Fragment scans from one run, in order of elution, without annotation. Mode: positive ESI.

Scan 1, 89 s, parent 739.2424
257.1121	1
287.0888	45
288.0926	3
319.1148	26
320.1185	2
337.1244	5
353.1214	1
363.1043	4
381.1156	100
382.1192	11

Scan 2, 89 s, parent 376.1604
109.0650	21
137.0596	27
145.0495	100
149.0962	13
151.1116	17
155.0702	74
163.0752	17
165.0544	17
175.0751	18
179.1067	14
181.1226	11
189.0908	23
191.1068	13
193.0862	16
207.1016	46
217.0860	27
235.0965	22
245.0811	12
249.1120	12
263.0914	24
295.1176	96
296.1209	28

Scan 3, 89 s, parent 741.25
257.1162	1
258.1182	1
287.0889	54
288.0923	36
289.0950	8
301.1054	2
319.1150	30
320.1184	27
321.1217	5
337.1260	6
338.1295	6
353.1198	2
354.1234	2
363.1049	2
364.1082	3
381.1156	100
382.1190	99
383.1210	32
384.1241	3

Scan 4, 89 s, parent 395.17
83.0497	5
105.0701	7
111.0445	4
117.0703	5
121.1015	4
130.0779	4
143.0856	11
145.1013	15
147.0808	5
149.0960	6
161.0959	7
171.0803	24
177.0911	11
179.0706	14
187.0760	8
189.0911	100
190.0949	9
213.0911	4
219.1022	4
235.1121	4
239.1074	4
253.1228	4

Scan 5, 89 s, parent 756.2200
303.0602	1
397.0897	100
398.0935	32
399.0897	12

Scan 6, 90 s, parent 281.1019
81.0340	100
81.0703	20
109.0650	43
127.0389	25
137.0595	73
149.0962	18
153.0181	79
165.0914	25
175.0752	19
189.0549	19
189.0909	37
191.0695	31
193.0856	31
204.0779	41
206.0570	20
207.1019	21
217.0858	30
220.0726	28
221.0805	73
234.0879	29
235.0956	34
263.0912	40

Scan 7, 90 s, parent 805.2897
205.0470	79
206.0505	5
221.0779	2
249.0737	3
287.0887	23
288.0912	2
319.1152	15
337.1263	1
353.1211	1
381.1153	44
382.1178	4
447.1623	100
448.1651	14

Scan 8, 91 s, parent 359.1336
113.0599	30
123.0441	82
123.0804	31
127.0390	35
161.0958	37
163.0751	30
163.1114	27
171.0649	27
173.0958	35
177.0546	30
177.0908	32
189.0908	57
191.0700	42
191.1063	50
201.0907	55
207.1013	43
217.0856	75
219.1013	76
235.0960	39
238.1195	100
245.0808	46
263.0909	38

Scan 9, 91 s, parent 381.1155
64.0444	10
64.0481	5
123.0441	5
287.0886	74
288.0925	7
301.1046	2
319.1146	29
320.1195	2
353.1190	2
363.1021	1
381.1153	100

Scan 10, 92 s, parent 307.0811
61.0290	12
121.0285	18
133.0649	18
147.0439	57
161.0595	100
171.0805	6
173.0597	30
175.0391	6
177.0546	16
181.0641	11
185.0596	13
187.0390	11
187.0752	8
189.0544	76
191.0337	35
197.0594	9
199.0752	17
201.0544	64
213.0547	19
215.0700	22
229.0492	21
243.0652	21

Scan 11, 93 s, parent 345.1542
161.0595	27
173.0598	23
173.0960	33
185.0960	52
187.0754	29
187.1115	55
189.0547	35
189.0909	100
201.0908	24
203.1065	45
205.0858	44
213.0908	66
215.1065	23
217.0858	42
219.1011	18
229.0856	35
231.1013	74
241.0855	42
245.1169	22
247.0962	33
259.0962	27
265.1067	29

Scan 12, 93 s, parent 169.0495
61.0114	3
68.9977	1
79.0217	3
81.0340	6
83.0496	2
85.0291	2
90.9481	1
109.0286	29
110.0366	2
111.0077	2
111.0443	3
126.0312	17
127.0396	2
134.9197	7
137.0233	30
141.0545	100
142.0580	5
151.0390	3
152.9301	2
154.0259	4
155.0340	4
169.0494	42

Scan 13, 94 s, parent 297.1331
109.0650	48
109.1015	22
121.0648	41
143.0851	18
145.0642	15
145.1012	23
149.0961	19
151.1116	17
159.1166	75
169.1008	19
171.1167	49
173.0960	18
175.1114	21
187.1115	94
191.1069	19
197.0961	17
203.1065	20
205.1219	32
215.1064	100
233.1171	60
261.1117	26
297.1336	23

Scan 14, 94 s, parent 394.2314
266.1835	28
267.1873	3
376.2208	1
377.2025	1
394.2310	100

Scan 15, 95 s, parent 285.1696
64.0970	31
69.0339	26
87.0445	92
93.0704	28
105.0702	29
107.0857	29
119.0857	27
121.1010	28
131.0858	26
133.1012	23
135.1167	61
143.0855	36
145.1011	100
159.1171	23
161.0960	85
161.1325	33
185.1326	39
187.1478	34
203.1430	59
221.1535	36
231.1374	33
249.1484	39

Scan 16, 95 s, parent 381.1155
79.0216	3
187.0764	3
189.0905	5
201.8640	3
257.1141	4
267.1010	2
287.0886	100
288.0920	14
301.1047	4
319.1152	30
347.7958	2
353.1198	3
381.1158	61

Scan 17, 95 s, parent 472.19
84.0187	4
95.0107	7
96.0187	4
112.0133	6
113.0212	16
126.0289	4
185.0419	19
201.0369	9
202.0441	4
203.0525	10
219.0628	8
234.0860	100
235.0904	27
259.0785	23
260.0814	5
277.1044	14
278.1086	4
309.1306	4
440.1648	6
441.1725	17
442.1758	6
472.1870	42

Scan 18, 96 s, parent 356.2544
64.9290	1
69.0704	2
85.0652	11
96.0811	7
112.0757	2
113.0598	10
113.1073	2
114.0914	100
115.0755	1
115.0949	4
131.1178	12
166.1224	1
190.1223	6
207.1488	2
208.1330	22
209.1366	2
225.1598	1
226.1907	2
227.1751	16
228.1594	2
244.2017	7
338.2439	2

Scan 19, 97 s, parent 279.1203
57.0705	2
61.0112	4
71.0862	3
93.0700	2
130.1450	2
149.0232	53
150.0271	2
159.1162	4
187.1118	3
191.1071	2
204.0751	15
215.1061	2
219.0567	4
279.1199	100

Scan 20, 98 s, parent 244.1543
69.0704	1
85.0652	72
86.0686	3
96.0811	1
113.0598	46
114.0641	2
114.0914	100
115.0948	5
132.1018	16
133.1049	1

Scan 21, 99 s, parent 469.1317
58.8927	2
114.0905	2
123.0438	3
137.0587	3
175.0368	14
185.0416	9
219.0363	1
227.1736	2
229.0678	7
232.0706	2
275.0721	2
317.0838	100
318.0878	4
337.0888	12
437.1031	2
469.1300	70

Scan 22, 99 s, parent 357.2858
69.0704	3
85.0652	3
96.0811	15
113.1075	6
114.0914	100
115.0950	6
131.1177	31
177.0544	6
195.0648	10
206.1066	4
208.1336	4
209.1648	21
226.1905	6
227.1751	82
228.1789	7
244.2017	44
245.2053	4
322.2491	8
339.2758	12
340.2589	27
341.2627	4
357.2859	38

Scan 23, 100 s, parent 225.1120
99.0442	4
133.0647	4
135.0804	4
137.0118	5
150.0674	9
151.0751	100
152.0786	8
153.0543	5
162.0673	24
165.0065	14
165.0908	57
166.0945	5
167.0700	44
168.0778	31
176.0826	7
183.1016	8
192.0777	12
193.0856	32
194.0919	7
207.1010	4
210.0886	13
225.1116	16

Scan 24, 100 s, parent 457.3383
96.0811	12
113.1072	3
114.0914	100
115.0944	4
131.1178	12
195.1496	2
209.1642	8
226.1911	6
227.1750	42
228.1590	18
228.1788	3
244.2015	17
308.2332	2
309.2178	2
322.2497	3
327.2274	8
339.2737	4
340.2589	13
341.2383	4
357.2852	9
439.3268	15
440.3147	8

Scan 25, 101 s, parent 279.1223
63.9346	38
105.0702	19
119.0855	17
131.0854	14
143.0853	18
145.1012	36
149.0230	62
157.1007	16
159.1167	100
169.1005	28
171.1167	28
173.0959	33
175.1116	17
187.1116	77
191.1062	15
197.0955	23
215.1060	58
233.1171	21
237.0752	47
243.1012	15
261.1115	19
279.1219	32

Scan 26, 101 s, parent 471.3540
63.9864	23
96.0810	18
113.1074	8
114.0914	100
123.0442	14
132.1013	11
137.0596	26
151.0750	20
177.0543	13
209.1645	42
226.1908	9
227.1750	56
228.1590	74
234.0859	13
245.1856	39
322.2485	27
340.2588	28
341.2413	39
358.2697	55
453.3438	30
454.3312	14
471.3538	46

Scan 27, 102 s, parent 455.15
57.0631	2
63.9526	8
63.9561	38
157.1991	3
182.1894	3
230.9219	2
263.1148	3
292.8780	3
305.2225	3
323.1103	22
455.1528	100

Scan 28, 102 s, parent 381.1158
89.9245	4
92.0765	4
228.0431	5
287.0884	100
287.3589	5
319.1138	27
381.1136	35

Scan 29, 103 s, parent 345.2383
55.0548	3
69.0704	3
96.0811	7
97.0651	1
101.0598	2
113.1075	2
114.0915	100
115.0755	3
115.0948	4
132.1018	15
137.0595	2
195.1491	2
209.1648	1
214.1436	2
227.1751	9
228.1591	57
229.1625	6
245.1856	15
246.1888	2
327.2274	24
328.2296	4

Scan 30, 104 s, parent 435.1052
73.9777	53
88.9505	56
149.0233	100
231.2155	62
393.0610	65

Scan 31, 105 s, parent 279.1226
105.0701	12
119.0856	20
131.0854	13
143.0854	20
145.1010	37
149.0231	13
157.1011	13
159.1166	100
169.1009	18
171.1166	24
173.0958	36
175.1115	24
187.1114	82
191.1063	13
197.0959	23
205.1224	14
215.1063	47
233.1169	23
237.0753	51
243.1008	15
261.1116	24
279.1224	25

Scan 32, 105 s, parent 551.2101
189.0520	7
205.0469	100
206.0500	6
218.0545	3
249.0730	8
250.0807	20
251.0850	2
263.0886	14
264.0910	1
293.0990	48
294.1036	5
305.0983	3
307.1147	43
308.1182	5
323.1095	3
428.1415	2
476.1641	2
551.2084	15

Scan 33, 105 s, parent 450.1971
55.0185	13
57.0341	19
61.0289	6
69.0340	17
73.0289	30
85.0288	59
87.0447	5
97.0287	42
103.0393	4
114.0915	8
115.0390	23
121.0648	4
127.0390	16
133.0502	25
137.0597	7
139.0752	100
145.0494	8
151.0757	4
175.0749	5
195.0286	13
219.0284	5
393.2086	13

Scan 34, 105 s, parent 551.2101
189.0520	11
190.0549	2
205.0469	100
206.0502	21
218.0546	4
232.0698	2
249.0729	9
250.0806	25
251.0849	6
263.0885	16
264.0922	4
293.0991	47
294.1024	14
305.0986	3
307.1147	44
308.1186	14
323.1087	2
477.1684	1
551.2100	8

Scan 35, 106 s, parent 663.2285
63.8892	9
85.0287	3
107.0493	10
123.0441	35
135.0439	3
137.0596	70
139.0390	4
147.0439	17
149.0590	4
161.0599	4
165.0546	12
167.0702	4
177.0544	100
178.0587	6
179.0701	15
189.0544	6
193.0859	5
195.1012	3
207.0647	6
211.0962	41
212.0998	3
331.1175	9

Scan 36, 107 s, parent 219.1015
129.0698	10
131.0856	31
134.9558	10
141.0696	17
145.1008	7
150.9510	11
152.9665	5
157.0104	6
157.0648	13
159.0060	8
159.0802	31
161.1329	7
169.0643	11
170.0723	6
174.0672	46
175.0748	12
186.0676	9
189.0907	100
190.0949	9
192.9621	20
201.0906	38
219.1011	46

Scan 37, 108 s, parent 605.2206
57.8903	5
63.9454	22
63.9491	78
137.8295	5
201.9108	6
471.1655	7
512.0125	8
578.2773	6
605.2202	100

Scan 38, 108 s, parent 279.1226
97.0287	14
105.0701	14
119.0857	19
143.0856	17
145.1010	29
149.0232	82
159.1167	100
169.1012	19
171.1167	19
173.0958	37
175.1118	22
187.1118	77
191.1064	16
197.0961	20
205.1217	13
215.1066	57
219.1013	14
233.1186	23
237.0761	45
243.1021	16
261.1122	20
279.1229	25

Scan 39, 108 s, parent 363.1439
169.1010	16
185.0958	10
197.0960	9
209.1322	66
211.1116	9
213.0907	10
225.1274	9
235.1116	10
237.1271	100
238.1303	11
239.1063	25
253.1219	26
255.1379	10
263.1070	14
265.1227	16
281.1167	36
283.1331	38
299.1277	20
301.1437	10
309.1120	14
327.1226	22
345.1329	18

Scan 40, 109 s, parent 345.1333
161.0961	13
169.1012	17
181.1009	13
189.0906	18
197.0959	15
209.1323	60
211.1116	14
213.0910	13
235.1116	13
237.1273	100
238.1302	12
239.1062	28
253.1221	38
255.1374	12
263.1066	20
265.1222	16
281.1167	39
283.1324	33
299.1272	21
309.1116	16
327.1225	21
345.1327	17

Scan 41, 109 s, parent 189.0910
91.0546	6
105.0701	36
117.0700	15
119.0857	7
128.0621	23
129.0709	4
130.0777	20
133.0647	7
133.1011	7
143.0854	40
144.0883	4
144.9470	3
145.1011	35
146.1042	3
147.0802	20
161.0592	6
161.0960	22
171.0801	60
172.0838	5
179.0702	27
187.0750	7
189.0909	100

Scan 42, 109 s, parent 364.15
169.1011	19
181.1012	13
185.0959	12
209.1324	66
210.1358	27
211.1116	13
213.0917	12
237.1272	100
238.1307	47
239.1068	23
240.1104	13
253.1218	23
263.1067	14
265.1220	13
281.1169	31
282.1203	15
283.1327	30
284.1354	17
299.1279	16
327.1227	15
345.1327	14
347.1939	32

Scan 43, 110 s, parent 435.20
61.9565	1
64.0710	2
64.0745	9
114.0840	1
114.0918	1
137.0595	8
151.0760	5
161.0596	18
161.0966	3
162.0641	1
163.0759	2
175.0763	1
185.0424	1
189.0908	24
190.0944	1
207.1005	8
227.1075	1
255.1026	1
273.1458	1
274.1530	1
359.3799	1
435.2004	100

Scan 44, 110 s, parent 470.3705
96.0811	18
113.1075	6
114.0915	100
123.0440	6
131.1176	16
137.0593	7
177.0546	6
209.1647	37
226.1903	14
227.1752	81
228.1591	15
228.1786	5
244.2018	47
322.2485	33
339.2732	14
340.2588	37
357.2857	52
358.2879	6
435.3318	5
452.3611	14
453.3429	28
470.3698	47

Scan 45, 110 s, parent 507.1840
191.0315	1
205.0469	100
206.0543	28
218.0549	3
219.0623	9
249.0728	8
293.0992	53
294.1023	5
305.0998	2
307.1150	51
308.1169	5
323.1099	1
343.1098	2
379.2672	12
384.1178	1
507.1902	13

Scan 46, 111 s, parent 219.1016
129.0699	13
131.0855	31
134.9563	6
141.0697	16
150.9507	6
157.0645	19
158.0727	7
159.0802	31
159.1166	3
161.0958	4
169.0645	17
170.0724	5
174.0674	47
175.0748	13
186.0672	12
189.0908	100
190.0938	11
191.1066	7
192.9617	7
201.0907	40
202.0944	5
219.1013	46

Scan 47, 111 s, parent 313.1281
95.0494	100
111.0441	17
123.0804	6
137.0595	6
149.0593	6
149.0961	9
151.0748	8
153.0544	13
163.0754	7
173.0959	6
175.1115	12
185.0958	8
187.1111	7
189.0911	13
191.1064	11
203.1064	16
213.0909	9
231.1011	16
249.1118	68
250.1152	7
259.0966	7
277.1067	8

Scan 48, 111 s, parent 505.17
61.9574	2
76.9434	2
89.0600	11
89.0819	2
137.0591	3
192.0667	3
277.0844	3
311.0890	11
317.0822	4
318.0866	5
324.0809	11
327.0836	10
342.1071	100
343.1143	81
344.1188	6
505.1661	19

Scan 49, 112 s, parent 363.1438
123.0441	6
169.1010	9
180.0924	6
189.0909	9
209.1322	67
211.1109	11
213.0911	7
235.1107	9
237.1270	100
238.1312	9
239.1055	19
241.0863	8
253.1219	8
265.1221	20
281.1169	26
283.1326	31
299.1267	20
309.1131	9
317.1397	6
327.1225	9
345.1310	8
346.2096	6

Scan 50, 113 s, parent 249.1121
129.0699	20
131.0855	28
143.0856	9
145.0647	7
157.0647	16
159.0803	69
160.0836	6
161.0960	25
169.0760	6
170.0721	6
171.0801	14
173.0597	8
187.0753	49
188.0797	7
189.0908	29
199.0751	10
204.0780	31
205.0842	6
216.0780	12
221.1166	7
231.1012	21
249.1119	100

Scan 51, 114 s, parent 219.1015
129.0699	12
131.0855	26
134.9561	3
141.0697	14
150.9505	4
157.0647	17
158.0725	6
159.0804	31
160.0837	3
169.0645	12
170.0723	5
174.0674	42
175.0744	12
186.0673	11
188.0827	3
189.0909	100
190.0940	9
191.1066	6
192.9621	5
201.0909	39
202.0946	4
219.1014	43

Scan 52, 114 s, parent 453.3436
69.0704	4
96.0811	29
113.1076	15
114.0915	100
115.0949	6
123.0440	2
208.1806	7
209.1647	95
210.1494	2
210.1683	9
226.1912	39
227.1754	16
227.1950	3
228.1592	35
321.2654	6
322.2485	98
323.2525	15
339.2755	11
340.2573	12
435.3326	53
436.3365	11
453.3431	61

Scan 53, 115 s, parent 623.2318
123.0434	3
137.0597	6
145.1599	3
167.0698	10
185.0414	5
205.0472	45
219.0618	8
233.0790	4
234.0860	100
235.0916	13
247.0942	10
249.0728	14
328.9642	3
381.1155	60
381.1616	4
382.1197	6
395.1308	58
396.1367	5
413.1472	3
461.1782	73
462.1818	11
623.2253	14

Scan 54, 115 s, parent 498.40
74.0843	5
114.0913	51
153.0181	100
167.0696	8
185.0803	8
209.1641	41
226.1902	11
227.1009	6
228.1595	9
291.8629	6
322.2484	67
323.2527	8
386.4760	8
435.3329	84
436.3370	12
453.3448	68
454.3359	8

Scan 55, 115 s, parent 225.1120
85.0286	4
95.0494	4
100.1122	4
135.0800	5
137.0116	9
150.0673	7
151.0752	100
152.0779	8
153.0547	4
162.0674	20
165.0063	25
165.0909	58
166.0941	4
167.0700	44
168.0779	29
183.1010	7
192.0779	10
193.0855	34
194.0924	6
207.1015	5
210.0883	14
225.1115	16

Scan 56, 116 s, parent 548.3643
89.0601	100
133.0860	26
375.2244	5
377.0173	10

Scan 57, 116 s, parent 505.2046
64.0303	3
89.0598	1
203.0672	1
204.0759	3
205.0469	100
206.0503	7
217.0834	5
249.0728	3
293.0990	14
294.1027	1
307.1150	12
308.1177	1
382.1389	1
430.1592	2
505.2045	19

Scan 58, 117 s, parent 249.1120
119.0853	7
129.0698	23
131.0855	37
147.1165	7
157.0652	14
159.0803	70
161.0956	26
171.0801	17
175.0754	8
175.1117	7
185.1325	8
187.0750	45
188.9248	8
189.0905	34
203.1434	7
204.0785	35
208.9435	15
216.0770	6
226.9541	18
231.1015	20
231.1379	9
249.1122	100

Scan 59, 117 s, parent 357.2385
69.0704	3
85.0652	24
96.0810	10
112.0759	2
113.0598	16
113.1075	2
114.0914	100
115.0753	2
115.0948	4
121.0647	1
124.0757	1
132.1017	11
166.1227	3
190.1225	8
207.1487	4
208.1329	21
209.1363	2
227.1751	7
228.1590	23
229.1622	2
245.1855	7
339.2273	1

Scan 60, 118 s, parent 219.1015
129.0699	14
131.0855	26
137.0598	3
141.0698	15
157.0647	19
158.0726	7
159.0803	29
160.0518	3
160.0833	3
161.0961	3
169.0644	13
170.0718	5
174.0674	48
175.0749	13
186.0673	12
189.0908	100
190.0942	9
191.1062	6
192.9615	3
201.0908	38
202.0943	4
219.1014	48

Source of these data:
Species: Euphorbiaceae
Instrument: Q-Exactive Plus
Preparation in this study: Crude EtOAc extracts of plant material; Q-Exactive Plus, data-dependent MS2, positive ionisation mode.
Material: plant crude extract
Setting: New Caledonia
Method: Q-Exactive Plus, ddMS2, positive mode
Extract: ethyl acetate
Study: New Caledonian Euphorbiaceae part1
